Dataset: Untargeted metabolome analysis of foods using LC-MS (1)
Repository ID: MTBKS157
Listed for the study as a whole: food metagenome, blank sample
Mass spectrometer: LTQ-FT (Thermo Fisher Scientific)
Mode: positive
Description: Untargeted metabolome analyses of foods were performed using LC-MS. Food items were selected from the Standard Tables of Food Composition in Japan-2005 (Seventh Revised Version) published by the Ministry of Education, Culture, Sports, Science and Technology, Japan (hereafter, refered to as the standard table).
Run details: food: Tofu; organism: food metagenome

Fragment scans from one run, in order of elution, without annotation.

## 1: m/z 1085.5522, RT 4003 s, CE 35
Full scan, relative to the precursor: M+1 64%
m/z  Intensität (%)
735.3116  79
849.7262  75
890.6288  56
898.8763  39
966.5934  100
1006.6838  96

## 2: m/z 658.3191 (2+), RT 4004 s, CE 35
m/z  Intensität (%)
338.9667  16
346.3337  15
549.4354  11
554.0846  11
568.4782  23
577.3873  10
585.2320  31
595.5350  11
640.1588  20
725.2449  10
831.4283  100
923.4125  19
1007.2524  41
1117.1450  12

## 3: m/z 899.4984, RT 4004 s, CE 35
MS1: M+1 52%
m/z  Intensität (%)
380.6656  19
584.6531  20
629.1911  25
639.6122  11
699.5447  6
742.0189  100
773.4895  19
815.3093  22
883.9244  6

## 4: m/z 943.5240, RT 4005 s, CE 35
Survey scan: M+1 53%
m/z  Intensität (%)
441.4755  13
458.8668  22
599.2853  28
608.7346  9
616.5748  6
617.2424  22
781.1072  29
796.7520  18
797.4100  100
898.7745  11

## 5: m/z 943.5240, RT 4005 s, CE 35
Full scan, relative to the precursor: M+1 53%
m/z  Intensität (%)
253.2531  11
442.5110  12
601.3974  54
607.3837  50
615.0182  25
652.3024  8
794.5731  100
816.2546  25
825.4400  22
849.6431  21
885.1430  38
893.3890  27

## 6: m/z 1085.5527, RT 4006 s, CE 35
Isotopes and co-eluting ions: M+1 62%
m/z  Intensität (%)
1006.5247  100

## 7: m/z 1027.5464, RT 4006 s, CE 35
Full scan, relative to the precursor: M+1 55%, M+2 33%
m/z  Intensität (%)
572.1296  76
701.4570  91
742.2534  51
827.9664  100
977.8961  18

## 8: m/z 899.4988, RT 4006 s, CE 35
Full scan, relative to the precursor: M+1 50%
m/z  Intensität (%)
613.4801  60
713.4841  64
728.9801  99
737.5561  33
739.2715  100
754.8985  53
865.2805  36
883.9481  16

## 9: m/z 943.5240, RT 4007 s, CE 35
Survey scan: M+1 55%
m/z  Intensität (%)
423.3835  23
441.1870  19
465.3868  32
551.5349  15
599.1819  90
605.1874  46
617.0521  60
634.7176  14
748.4831  24
797.2598  100
818.9974  24
908.6340  15
911.3708  23
925.1464  22

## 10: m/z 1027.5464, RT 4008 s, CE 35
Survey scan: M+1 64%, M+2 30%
m/z  Intensität (%)
646.2829  100
692.9866  50
748.1291  83
998.1870  69
1007.6675  53
1008.9668  39

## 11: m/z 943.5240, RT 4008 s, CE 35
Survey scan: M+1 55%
m/z  Intensität (%)
403.4841  22
432.9666  12
443.1824  36
512.2684  20
581.3813  31
619.3712  19
717.7729  54
872.0587  100

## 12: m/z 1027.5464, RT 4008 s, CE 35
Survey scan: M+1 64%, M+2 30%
m/z  Intensität (%)
271.6059  40
355.7554  26
390.9629  100
745.8259  29

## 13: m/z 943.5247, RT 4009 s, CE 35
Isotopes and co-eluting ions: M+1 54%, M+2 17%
m/z  Intensität (%)
423.3766  36
441.2484  88
581.3860  13
599.4376  100
605.0977  19
617.3491  34
618.6847  26
780.8480  35
795.3162  19
797.1472  24
818.9273  43
923.5406  18
925.8554  15
928.7422  42

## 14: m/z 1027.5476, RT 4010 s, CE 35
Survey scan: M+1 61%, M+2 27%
m/z  Intensität (%)
614.8557  59
729.6759  100

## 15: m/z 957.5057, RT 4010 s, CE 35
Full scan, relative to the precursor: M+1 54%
m/z  Intensität (%)
616.1532  44
632.7060  59
795.4304  100
854.8868  47
863.9451  41

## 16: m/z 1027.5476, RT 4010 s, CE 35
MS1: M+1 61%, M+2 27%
m/z  Intensität (%)
274.2866  29
401.1607  18
520.3414  100
530.1514  20
762.2833  41
992.3829  66

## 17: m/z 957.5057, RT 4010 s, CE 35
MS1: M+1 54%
m/z  Intensität (%)
311.3124  19
341.1057  100
440.9214  63
598.4677  33
617.3170  18
783.5724  64
885.8763  47
949.3394  50

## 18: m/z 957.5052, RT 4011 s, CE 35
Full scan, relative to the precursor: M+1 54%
m/z  Intensität (%)
365.1510  35
421.4124  25
422.6932  36
439.0259  36
440.2778  100
466.1880  21
597.5848  79
598.4866  94
615.0644  60
616.3035  37
630.8031  43
794.8179  24
922.5025  19
938.6235  20

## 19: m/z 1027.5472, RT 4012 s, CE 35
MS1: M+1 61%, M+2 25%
m/z  Intensität (%)
431.1608  54
731.4384  100
897.7202  40

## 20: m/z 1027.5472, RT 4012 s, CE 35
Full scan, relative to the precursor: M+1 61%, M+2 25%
m/z  Intensität (%)
767.9297  100

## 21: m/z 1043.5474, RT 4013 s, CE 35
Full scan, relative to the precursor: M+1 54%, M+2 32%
m/z  Intensität (%)
587.1566  100
795.8866  95
941.0688  60
1006.6891  70
1025.6924  81

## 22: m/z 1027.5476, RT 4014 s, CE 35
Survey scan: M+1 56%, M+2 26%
m/z  Intensität (%)
423.0896  14
445.3003  32
673.7376  81
715.6332  26
848.1595  11
863.5482  21
881.5635  47
1010.7036  100

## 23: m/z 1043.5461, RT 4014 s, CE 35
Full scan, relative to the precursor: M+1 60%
m/z  Intensität (%)
698.3085  16
699.5348  35
823.6522  12
896.8330  28
975.6887  28
1005.4695  11
1006.4637  100

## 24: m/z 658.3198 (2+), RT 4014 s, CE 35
m/z  Intensität (%)
407.2372  24
409.4911  28
439.2022  24
483.9945  16
487.4509  18
494.9431  33
495.8942  25
576.8801  39
610.2169  17
639.6138  100
641.3447  22
685.3542  22
831.2475  35
1007.8730  23

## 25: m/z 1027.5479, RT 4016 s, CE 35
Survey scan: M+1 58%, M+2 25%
m/z  Intensität (%)
436.3028  45
811.5078  100
866.2900  55
950.7906  35
1011.7039  36

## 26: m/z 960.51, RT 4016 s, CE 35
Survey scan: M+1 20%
m/z  Intensität (%)
256.7771  48
424.4017  42
440.6506  26
442.2878  35
459.6774  46
597.6495  13
598.3991  100
600.5838  83
733.2524  80
798.4633  97

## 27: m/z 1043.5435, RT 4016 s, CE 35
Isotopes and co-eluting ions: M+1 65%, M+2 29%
m/z  Intensität (%)
487.0148  100
727.1129  34
774.3864  51

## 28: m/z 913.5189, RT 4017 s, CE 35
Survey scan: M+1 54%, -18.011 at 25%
m/z  Intensität (%)
390.9396  18
419.2403  100
526.2944  39
895.3541  82

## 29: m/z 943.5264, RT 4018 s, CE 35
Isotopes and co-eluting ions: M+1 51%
m/z  Intensität (%)
283.1028  66
423.3425  92
441.6697  69
442.6613  26
485.3047  31
582.4326  100
600.5441  52
617.9781  69
696.5035  50
797.8557  36
808.7436  36
815.3868  91
885.3397  35

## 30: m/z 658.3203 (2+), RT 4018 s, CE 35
m/z  Intensität (%)
316.9208  17
486.4544  15
489.1365  14
494.9210  100
496.6819  16
498.3550  17
549.1909  25
567.4402  17
577.7470  20
585.0820  88
585.9031  29
640.3902  39
831.1254  78
1007.3767  49
